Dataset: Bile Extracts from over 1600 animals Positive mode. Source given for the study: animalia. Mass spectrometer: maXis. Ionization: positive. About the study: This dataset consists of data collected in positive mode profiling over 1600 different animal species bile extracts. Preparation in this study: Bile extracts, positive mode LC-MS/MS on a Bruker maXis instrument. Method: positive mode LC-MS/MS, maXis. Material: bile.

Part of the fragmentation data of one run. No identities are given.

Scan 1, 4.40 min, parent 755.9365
m_z <- c(126.0206, 148.0007, 184.0677, 319.2473, 337.2499, 353.2447, 354.2416, 355.2625, 395.2382, 405.1574, 409.2310, 460.2349, 462.2677, 463.2711, 464.2671, 480.1745, 480.2088, 480.2776, 481.2785, 482.2889, 496.2705, 498.2849, 499.2414, 499.2904, 518.2500, 520.2654, 521.2298, 521.2800)
rel_int <- c(12, 5, 4, 5, 22, 6, 4, 9, 5, 6, 5, 4, 68, 30, 14, 4, 14, 100, 26, 9, 11, 24, 5, 11, 8, 22, 5, 7)

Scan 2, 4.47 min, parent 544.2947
m_z <- c(126.0213, 183.1140, 184.0753, 185.0937, 199.1452, 208.0625, 209.1344, 211.1501, 213.1322, 221.1317, 223.1458, 227.1402, 235.1463, 241.1622, 315.2110, 316.2139, 321.2094, 333.2189, 334.2287, 351.2307, 352.2327, 369.2362, 383.2570, 458.2296, 476.2353, 477.2584, 494.2501, 542.2505)
rel_int <- c(47, 14, 18, 13, 18, 31, 33, 18, 15, 16, 18, 14, 15, 14, 24, 15, 18, 82, 20, 100, 27, 31, 20, 17, 22, 17, 22, 27)

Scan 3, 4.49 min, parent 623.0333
m_z <- c(267.9444, 269.9344, 287.9447, 289.9452, 290.9294, 291.9389, 292.9275, 329.9569, 331.9511, 333.9416, 349.9672, 351.9562, 353.9590, 373.9654, 393.9701, 395.9653, 413.9792, 415.9715, 455.9866, 456.9892, 457.9730, 475.9944, 477.9897, 478.9891, 540.0056, 541.0043, 558.0151, 623.0314)
rel_int <- c(4, 4, 6, 8, 4, 6, 4, 6, 12, 5, 6, 10, 7, 6, 22, 4, 16, 12, 20, 4, 6, 24, 39, 5, 100, 12, 29, 85)

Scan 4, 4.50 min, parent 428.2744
m_z <- c(97.0990, 104.1038, 105.0674, 123.0745, 137.0444, 143.0718, 147.1202, 160.0818, 184.0519, 184.0726, 187.0737, 197.1274, 213.0827, 231.1792, 243.1302, 268.1060, 269.1564, 299.1708, 300.1927, 305.1360, 325.1184, 354.2625, 357.1334, 386.2153, 389.1955, 411.2395, 426.2403, 428.2744)
rel_int <- c(3, 4, 4, 4, 5, 4, 3, 3, 3, 5, 4, 4, 3, 3, 3, 3, 3, 4, 4, 4, 3, 4, 3, 3, 6, 3, 8, 100)

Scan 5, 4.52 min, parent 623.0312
m_z <- c(184.0703, 204.9745, 245.9358, 269.9344, 289.9434, 290.9258, 292.9211, 329.9567, 331.9549, 351.9571, 352.9464, 353.9548, 354.2766, 373.9643, 391.9757, 393.9681, 395.9686, 413.9754, 415.9714, 455.9892, 457.9854, 475.9917, 477.9881, 478.9819, 540.0055, 541.0127, 558.0139, 623.0311)
rel_int <- c(5, 5, 4, 5, 8, 4, 4, 5, 11, 9, 4, 5, 4, 7, 5, 28, 4, 18, 13, 23, 7, 27, 44, 6, 100, 16, 41, 98)

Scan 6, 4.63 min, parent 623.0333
m_z <- c(269.9371, 287.9478, 289.9397, 290.9267, 291.9373, 329.9599, 331.9511, 333.9509, 351.9594, 353.9542, 373.9656, 393.9696, 395.9673, 413.9745, 415.9705, 416.9599, 455.9862, 457.9847, 475.9937, 477.9880, 478.9848, 540.0056, 541.0110, 558.0180, 559.0146, 623.0311)
rel_int <- c(4, 4, 8, 5, 4, 4, 12, 4, 9, 5, 5, 21, 4, 12, 14, 4, 20, 7, 24, 38, 6, 100, 11, 33, 5, 97)

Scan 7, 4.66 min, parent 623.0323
m_z <- c(125.9900, 204.9750, 269.9349, 287.9464, 289.9434, 290.9253, 291.9376, 309.9504, 311.9500, 331.9539, 349.9638, 351.9617, 353.9570, 373.9682, 391.9716, 393.9696, 413.9735, 415.9700, 455.9869, 457.9810, 475.9921, 477.9889, 478.9933, 540.0065, 541.0087, 558.0172, 559.0212, 623.0326)
rel_int <- c(4, 4, 4, 5, 7, 5, 4, 4, 4, 12, 4, 8, 5, 5, 4, 23, 14, 13, 20, 7, 22, 41, 5, 100, 11, 33, 4, 98)

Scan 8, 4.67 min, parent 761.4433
m_z <- c(126.0176, 148.0016, 184.0743, 201.1652, 215.1840, 339.2677, 340.2706, 354.2773, 409.2164, 462.2721, 464.2823, 465.2184, 465.2856, 466.2861, 467.2812, 482.2808, 484.2837, 486.2617, 487.2690, 500.3091, 504.2780, 505.2809, 506.2881, 522.2867, 523.2962, 524.2868, 759.3890, 759.4343)
rel_int <- c(3, 3, 3, 3, 2, 5, 2, 3, 4, 4, 100, 3, 28, 8, 5, 9, 2, 25, 5, 3, 24, 6, 3, 54, 17, 4, 2, 2)

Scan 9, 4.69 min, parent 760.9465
m_z <- c(148.0020, 184.0815, 337.2514, 339.2615, 394.1561, 409.2245, 462.2509, 464.1907, 464.2842, 465.2813, 466.2764, 480.2853, 482.2929, 483.2997, 486.2666, 487.2612, 499.2966, 504.2338, 504.2763, 505.2671, 506.2604, 520.2729, 522.1590, 522.2263, 522.2878, 523.2764, 524.2742, 759.3684)
rel_int <- c(5, 5, 6, 7, 5, 9, 5, 10, 100, 42, 13, 6, 14, 6, 32, 9, 5, 10, 34, 7, 5, 7, 5, 13, 71, 22, 8, 5)

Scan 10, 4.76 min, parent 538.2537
m_z <- c(104.1040, 124.9902, 137.0429, 147.9989, 184.0726, 213.1631, 215.1732, 227.1713, 253.1900, 399.3223, 400.3306, 401.3252, 402.3268, 459.3063, 461.3363, 475.3470, 485.2648, 486.2573, 502.2392, 503.2444, 504.2373, 520.2329, 521.2347, 521.2883, 522.2261, 535.3267, 536.3444, 538.2520)
rel_int <- c(22, 6, 5, 11, 58, 9, 5, 5, 10, 23, 18, 15, 5, 5, 6, 6, 5, 6, 14, 9, 6, 22, 5, 6, 4, 5, 7, 100)

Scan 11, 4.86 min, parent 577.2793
m_z <- c(104.1056, 142.9348, 148.0020, 184.0439, 184.0725, 255.2114, 257.2243, 319.2441, 323.1955, 381.3139, 457.2925, 522.2002, 526.3173, 536.2123, 538.2567, 554.2166, 554.2548, 555.2557, 556.2278, 556.2678, 557.3199, 560.2396, 572.2218, 572.2578, 574.2430, 575.2587, 575.3558, 577.2749)
rel_int <- c(6, 12, 7, 5, 18, 5, 10, 5, 4, 6, 6, 4, 4, 6, 10, 9, 11, 5, 7, 7, 7, 4, 4, 9, 4, 7, 4, 100)

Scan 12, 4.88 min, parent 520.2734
m_z <- c(104.1041, 126.0233, 137.0435, 147.1172, 148.0025, 150.0026, 153.0411, 184.0420, 184.0746, 201.1621, 208.0642, 214.1638, 224.0781, 230.0263, 234.0870, 338.2466, 361.2486, 395.2565, 459.2543, 486.2041, 486.2630, 487.2684, 502.2557, 503.2585, 504.2669, 505.2722, 518.3210, 520.2756)
rel_int <- c(3, 3, 3, 3, 100, 4, 19, 3, 9, 3, 5, 3, 3, 3, 3, 4, 3, 4, 4, 4, 21, 6, 25, 9, 8, 4, 3, 5)
